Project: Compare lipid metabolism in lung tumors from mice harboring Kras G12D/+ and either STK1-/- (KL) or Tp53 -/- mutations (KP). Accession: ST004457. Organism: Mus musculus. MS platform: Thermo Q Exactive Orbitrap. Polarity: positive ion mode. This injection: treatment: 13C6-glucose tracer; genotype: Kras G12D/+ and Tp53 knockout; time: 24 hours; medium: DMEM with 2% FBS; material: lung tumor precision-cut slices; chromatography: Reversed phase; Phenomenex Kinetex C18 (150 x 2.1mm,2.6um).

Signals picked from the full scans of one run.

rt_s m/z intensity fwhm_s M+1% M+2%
709 794.590 2.1e6 4 - -
709 906.790 1.4e6 3 - -
709 554.514 1.0e6 4 - -
709 769.556 9.6e5 4 - -
710 814.595 7.2e6 4 - -
710 1496.068 3.0e6 3 91 -
710 814.574 2.2e6 4 79 -
710 506.493 1.7e6 4 - -
710 831.560 1.7e6 4 - -
710 704.558 1.4e6 6 - -
710 901.805 1.1e6 3 - -
710 1452.099 5.7e6 3 92 43
710 1530.125 2.5e6 3 41 38
710 1472.066 1.7e6 10 - -
710 1498.137 1.5e6 7 - -
710 1504.164 1.1e6 4 101 -
710 524.504 1.1e6 3 - -
710 748.585 1.0e6 2 - -
711 731.591 2.7e6 4 - -
711 727.576 2.2e6 3 - -
711 1603.182 1.6e6 3 - -
711 1599.168 1.5e6 3 - -
711 737.610 1.4e6 4 - -
711 738.613 1.1e6 3 55 -
711 1605.188 1.0e6 2 - -
711 817.578 8.0e5 7 - -
711 1546.085 4.8e6 5 78 47
711 804.551 4.7e6 6 52 -
711 734.601 2.3e6 3 - -
711 728.580 2.2e6 5 - -
711 775.559 2.2e6 5 57 97
711 735.603 2.1e6 2 - -
711 1500.147 1.7e6 5 86 -
712 1575.170 3.7e6 4 107 -
712 1497.140 2.2e6 5 - -
712 779.572 2.1e6 5 - -
712 773.552 1.8e6 5 72 -
712 623.503 1.4e6 3 - -
712 1553.110 1.2e6 3 - -
712 1485.138 2.1e6 5 75 66
712 778.570 1.8e6 4 - -
712 1449.070 1.2e6 9 - -
712 1489.147 1.1e6 8 - -
713 1481.126 8.2e6 4 73 41
713 1549.091 4.3e6 4 97 -
713 692.548 3.2e6 3 - -
713 1472.107 2.4e6 5 80 -
713 781.578 1.6e6 8 - -
713 1461.140 1.1e6 4 - -
713 1534.191 4.6e6 6 89 55
713 700.576 2.1e6 7 - -
713 698.570 1.7e6 6 - -
713 696.563 1.6e6 5 67 -
713 802.635 1.0e6 5 - -
714 1484.135 2.5e6 5 - -
714 694.556 1.4e6 5 62 -
714 1488.149 9.4e5 5 - -
714 1499.142 8.3e5 5 - -
714 1448.107 3.9e6 6 98 -
715 772.527 5.9e6 8 64 -
715 747.546 2.1e6 5 - -
715 1535.127 8.9e5 7 112 -
715 753.566 5.4e6 5 74 -
715 1453.129 2.7e6 4 63 -
715 749.553 2.4e6 6 - -
715 748.548 1.9e6 5 - -
715 1473.071 1.4e6 19 - -
715 1538.204 1.0e6 5 - -
716 751.560 4.1e6 6 - -
716 1510.131 1.6e6 6 109 93
716 602.513 1.4e6 7 - -
716 1487.129 1.2e6 3 - -
716 1480.037 8.2e6 5 77 51
716 599.503 5.6e6 6 59 -
716 729.566 3.8e6 6 - -
716 752.562 3.3e6 7 - -
716 750.557 2.9e6 6 - -
716 711.515 1.7e6 6 - -
716 607.566 1.7e6 7 57 -
716 1504.036 1.7e6 5 69 -
716 882.600 1.6e6 6 - -
716 794.570 1.1e6 8 - -
716 575.477 8.7e5 7 - -
717 575.503 5.4e6 5 37 -
717 755.574 4.7e6 6 50 56
717 727.559 3.8e6 4 - -
717 1432.037 3.8e6 5 76 44
717 648.495 2.3e6 5 53 -
717 816.590 1.6e6 5 67 -
717 1509.104 8.8e5 2 - -
717 1583.203 8.3e5 4 - -
717 1448.066 7.9e5 4 - -
717 731.573 3.8e6 5 - -
717 728.562 3.0e6 6 - -
717 750.534 2.5e6 4 - -
717 762.505 2.2e6 3 - -
717 738.505 1.8e6 5 56 -
717 725.552 1.7e6 5 68 -
717 1618.164 1.5e6 6 - -
717 700.587 1.5e6 3 65 81
717 842.626 1.4e6 6 - -
717 723.546 1.2e6 4 - -
717 1530.051 1.1e6 4 89 -
718 710.512 3.6e6 6 - -
718 1548.101 3.4e6 6 - -
718 730.571 2.7e6 6 - -
718 767.577 2.5e6 5 - -
718 707.597 1.8e6 3 - -
718 781.621 1.5e6 7 - -
718 724.549 1.4e6 4 - -
718 1464.041 1.2e6 4 102 -
718 703.596 1.1e6 4 - -
718 771.573 1.1e6 3 - -
718 606.554 1.1e6 8 - -
718 711.557 1.0e6 10 - -
718 704.599 1.0e6 4 - -
718 578.514 1.0e6 7 - -
718 1572.102 9.8e5 3 93 -
718 714.565 8.6e5 7 - -
718 867.594 8.2e5 5 - -
718 793.591 5.4e6 5 20 -
718 1616.162 2.0e6 5 - -
718 816.573 1.7e6 12 - -
718 726.534 1.0e6 5 - -
718 698.580 9.9e5 3 - -
718 699.516 7.9e5 6 - -
719 1505.135 3.1e6 4 - -
719 1508.144 2.9e6 5 - -
719 1619.172 2.1e6 5 145 78
719 823.634 1.8e6 4 52 75
719 752.590 1.0e6 5 - -
719 1601.186 8.6e5 5 - -
719 894.754 8.5e5 4 - -
719 792.565 3.8e6 7 - -
719 928.833 3.0e6 8 62 -
719 830.568 2.0e6 4 44 -
719 1555.141 1.7e6 4 - -
719 817.614 1.6e6 5 - -
719 818.619 1.3e6 3 - -
719 729.590 1.2e6 4 - -
719 1577.181 1.0e6 4 - -
719 970.784 7.7e5 3 - -
720 1572.172 8.3e6 7 62 48
720 1595.172 7.3e6 5 91 55
720 1527.107 5.4e6 14 82 54
720 1506.051 3.8e6 5 66 -
720 1533.156 3.0e6 5 93 -
720 1577.123 2.3e6 5 68 47
720 1574.114 2.2e6 4 93 -
720 1557.152 2.2e6 3 75 -
720 1536.170 1.6e6 4 52 -
720 907.794 1.2e6 6 - -
720 897.770 1.2e6 8 - -
720 901.805 1.1e6 6 - -
720 924.782 1.1e6 8 - -
720 789.546 1.0e6 7 - -
720 838.559 1.0e6 7 - -
720 1557.078 8.4e5 4 - -
721 859.653 7.6e6 7 52 -
721 718.564 5.2e6 3 - -
721 750.545 4.5e6 4 31 -
721 1551.113 4.2e6 7 71 -
721 920.769 2.1e6 8 65 -
721 1477.137 1.9e6 6 48 41
721 819.623 1.7e6 4 - -
721 756.603 1.7e6 7 - -
721 821.629 1.6e6 6 76 -
721 760.615 1.4e6 4 - -
721 1187.750 1.2e6 6 84 -
721 849.764 1.1e6 6 - -
721 876.774 1.0e6 6 - -
721 934.822 1.0e6 8 - -
721 712.528 9.0e5 6 - -
721 1530.143 3.1e6 5 81 -
721 1485.059 2.3e6 8 68 -
721 862.614 1.8e6 7 - -
721 757.606 1.7e6 7 - -
721 754.595 1.6e6 6 - -
721 755.599 1.5e6 7 - -
721 903.811 1.2e6 7 - -
721 1204.777 1.1e6 4 - -
721 1536.082 1.1e6 6 - -
721 910.821 8.5e5 7 - -
721 995.789 8.1e5 5 - -
722 1508.066 4.2e6 5 92 57
722 788.520 3.0e6 4 38 -
722 625.519 2.9e6 6 45 -
722 1777.036 2.4e6 5 102 59
722 627.535 1.3e6 9 - -
722 1556.141 1.2e6 5 - -
722 719.605 6.3e6 5 44 -
722 709.552 6.1e6 6 - -
722 704.522 4.7e6 6 40 -
722 1553.124 4.1e6 5 83 -
722 1532.066 3.9e6 4 98 40
722 1474.124 2.9e6 5 100 42
722 1265.846 2.8e6 5 63 -
722 522.597 2.3e6 6 37 -
722 860.806 2.1e6 7 63 -
722 861.659 1.5e6 7 - -
